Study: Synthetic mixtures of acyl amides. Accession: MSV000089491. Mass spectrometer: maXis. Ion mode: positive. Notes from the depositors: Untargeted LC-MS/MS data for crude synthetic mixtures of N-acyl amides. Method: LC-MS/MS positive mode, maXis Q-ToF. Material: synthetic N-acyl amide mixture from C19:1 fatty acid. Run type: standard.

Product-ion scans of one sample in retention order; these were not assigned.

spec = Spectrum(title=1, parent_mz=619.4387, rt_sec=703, ms2=[
    (123.041,0.020),
    (197.079,0.021),
    (209.079,0.012),
    (221.077,0.011),
    (233.115,0.012),
    (255.128,0.011),
    (281.139,0.011),
    (295.157,0.014),
    (311.147,0.011),
    (329.160,0.028),
    (540.003,0.016),
    (617.326,0.022),
    (617.418,0.036),
    (619.438,1.000)
])

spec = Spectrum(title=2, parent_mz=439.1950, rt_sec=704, ms2=[
    (123.042,1.000),
    (137.057,0.432),
    (181.083,0.455),
    (193.086,0.476),
    (195.100,0.330),
    (209.080,0.654),
    (223.094,0.374),
    (235.127,0.290),
    (237.109,0.895),
    (251.125,0.424),
    (255.122,0.282),
    (267.126,0.263),
    (437.222,0.417),
    (439.192,0.321)
])

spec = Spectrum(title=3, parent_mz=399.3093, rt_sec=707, ms2=[
    (121.061,0.015),
    (123.040,0.053),
    (178.093,0.016),
    (181.085,0.023),
    (183.063,0.021),
    (193.084,0.032),
    (209.077,0.049),
    (211.090,0.017),
    (237.115,0.015),
    (255.117,0.020),
    (265.106,0.015),
    (267.120,0.021),
    (397.217,0.018),
    (399.309,1.000)
])

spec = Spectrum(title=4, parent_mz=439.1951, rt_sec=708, ms2=[
    (123.041,1.000),
    (137.059,0.375),
    (177.089,0.499),
    (181.083,0.436),
    (193.082,0.417),
    (195.101,0.413),
    (197.076,0.305),
    (209.079,0.668),
    (223.094,0.368),
    (235.130,0.358),
    (237.110,0.745),
    (295.152,0.470),
    (437.220,0.512),
    (439.198,0.480)
])

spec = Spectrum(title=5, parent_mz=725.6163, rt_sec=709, ms2=[
    (123.041,0.024),
    (137.059,0.015),
    (209.078,0.019),
    (237.108,0.014),
    (251.123,0.015),
    (401.350,0.060),
    (402.341,0.037),
    (447.355,0.028),
    (448.356,0.015),
    (685.435,0.137),
    (686.438,0.062),
    (687.443,0.015),
    (722.510,0.049),
    (725.616,1.000)
])

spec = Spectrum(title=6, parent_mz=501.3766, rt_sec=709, ms2=[
    (123.040,0.049),
    (137.057,0.018),
    (181.082,0.046),
    (183.063,0.029),
    (193.084,0.015),
    (197.075,0.028),
    (223.096,0.028),
    (237.109,0.036),
    (255.118,0.028),
    (271.116,0.013),
    (369.185,0.015),
    (499.245,0.015),
    (499.342,0.016),
    (501.375,1.000)
])

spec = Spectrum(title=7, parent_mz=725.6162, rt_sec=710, ms2=[
    (123.043,0.011),
    (181.084,0.007),
    (223.097,0.008),
    (235.131,0.007),
    (401.351,0.057),
    (402.341,0.031),
    (403.341,0.013),
    (447.355,0.053),
    (448.359,0.012),
    (685.435,0.062),
    (686.438,0.025),
    (687.440,0.008),
    (722.514,0.011),
    (725.616,1.000)
])

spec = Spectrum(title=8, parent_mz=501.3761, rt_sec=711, ms2=[
    (123.042,0.049),
    (137.056,0.035),
    (179.072,0.018),
    (181.082,0.043),
    (195.099,0.031),
    (197.077,0.030),
    (209.081,0.035),
    (237.111,0.041),
    (251.125,0.022),
    (255.118,0.031),
    (295.149,0.017),
    (499.247,0.021),
    (499.359,0.028),
    (501.377,1.000)
])

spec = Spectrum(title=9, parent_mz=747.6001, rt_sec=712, ms2=[
    (123.042,0.045),
    (137.057,0.032),
    (193.082,0.022),
    (197.081,0.024),
    (209.075,0.035),
    (237.109,0.029),
    (255.120,0.042),
    (293.136,0.022),
    (311.145,0.030),
    (343.166,0.022),
    (367.176,0.027),
    (387.201,0.029),
    (745.638,0.029),
    (747.601,1.000)
])

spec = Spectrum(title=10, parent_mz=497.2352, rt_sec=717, ms2=[
    (123.041,1.000),
    (137.057,0.348),
    (163.072,0.416),
    (181.082,0.855),
    (193.083,0.336),
    (195.098,0.513),
    (221.115,0.371),
    (223.096,0.392),
    (235.131,0.468),
    (237.106,0.660),
    (293.140,0.426),
    (295.151,0.415),
    (309.168,0.373),
    (367.177,0.397)
])

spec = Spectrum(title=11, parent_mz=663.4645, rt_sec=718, ms2=[
    (123.041,0.075),
    (137.056,0.021),
    (181.083,0.022),
    (197.076,0.026),
    (237.108,0.025),
    (251.124,0.027),
    (253.108,0.029),
    (279.120,0.025),
    (295.154,0.036),
    (305.136,0.021),
    (323.146,0.055),
    (365.153,0.026),
    (661.446,0.043),
    (663.464,1.000)
])

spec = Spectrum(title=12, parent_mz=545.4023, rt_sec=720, ms2=[
    (123.040,0.015),
    (137.058,0.030),
    (163.074,0.017),
    (181.085,0.025),
    (195.099,0.037),
    (197.076,0.021),
    (209.077,0.036),
    (255.115,0.020),
    (283.120,0.015),
    (371.171,0.015),
    (543.272,0.015),
    (543.391,0.033),
    (543.431,0.027),
    (545.402,1.000)
])
